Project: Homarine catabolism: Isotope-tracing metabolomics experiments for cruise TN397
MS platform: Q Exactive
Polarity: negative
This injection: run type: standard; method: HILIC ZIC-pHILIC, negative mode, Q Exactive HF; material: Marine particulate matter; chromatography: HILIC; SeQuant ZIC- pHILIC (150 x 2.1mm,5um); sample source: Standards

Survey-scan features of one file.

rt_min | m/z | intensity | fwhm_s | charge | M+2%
5.36 | 146.072 | 3.2e5 | 21 | - | -
5.36 | 99.019 | 3.0e5 | 30 | - | -
5.36 | 160.051 | 2.0e5 | 8 | - | -
5.38 | 61.115 | 4.1e5 | 35 | - | -
5.39 | 103.030 | 3.7e5 | 26 | - | -
5.39 | 256.236 | 1.7e5 | 39 | - | -
5.41 | 213.073 | 2.3e5 | 40 | - | -
5.44 | 143.107 | 1.8e5 | 20 | - | -
5.45 | 104.031 | 2.9e5 | 43 | - | -
5.45 | 226.951 | 1.8e5 | 15 | - | -
5.47 | 210.059 | 2.6e5 | 18 | - | -
5.48 | 101.098 | 2.7e5 | 32 | - | -
5.50 | 89.013 | 2.6e5 | 5 | - | -
5.50 | 74.024 | 2.5e5 | 21 | - | -
5.51 | 127.050 | 2.7e5 | 32 | - | -
5.51 | 249.970 | 2.4e5 | 44 | - | -
5.51 | 62.997 | 2.3e5 | 9 | - | -
5.53 | 205.159 | 1.9e5 | 6 | - | -
5.55 | 162.067 | 3.0e5 | 59 | - | -
5.55 | 144.056 | 2.7e5 | 15 | - | -
5.55 | 173.083 | 2.6e5 | 6 | - | -
5.56 | 102.055 | 2.4e5 | 14 | - | -
5.56 | 108.056 | 1.8e5 | 7 | - | -
5.58 | 98.024 | 4.4e5 | 6 | - | -
5.58 | 125.035 | 3.1e5 | 19 | - | -
5.58 | 111.019 | 2.1e5 | 18 | - | -
5.58 | 96.959 | 1.3e5 | 5 | - | -
5.64 | 71.013 | 5.5e5 | 48 | - | -
5.64 | 69.008 | 3.5e5 | 21 | - | -
5.64 | 284.268 | 2.3e5 | 7 | - | -
5.65 | 115.075 | 4.1e5 | 152 | - | -
5.65 | 119.034 | 4.1e5 | 52 | - | -
5.67 | 100.761 | 5.2e5 | 17 | - | -
5.68 | 99.019 | 2.6e5 | 9 | - | -
5.68 | 167.057 | 2.2e5 | 13 | - | -
5.70 | 124.060 | 1.4e5 | 12 | - | -
5.71 | 143.107 | 2.2e5 | 34 | - | -
5.73 | 84.008 | 3.0e5 | 141 | - | -
5.76 | 65.997 | 5.5e5 | 3 | - | -
5.76 | 138.066 | 5.5e5 | 4 | - | -
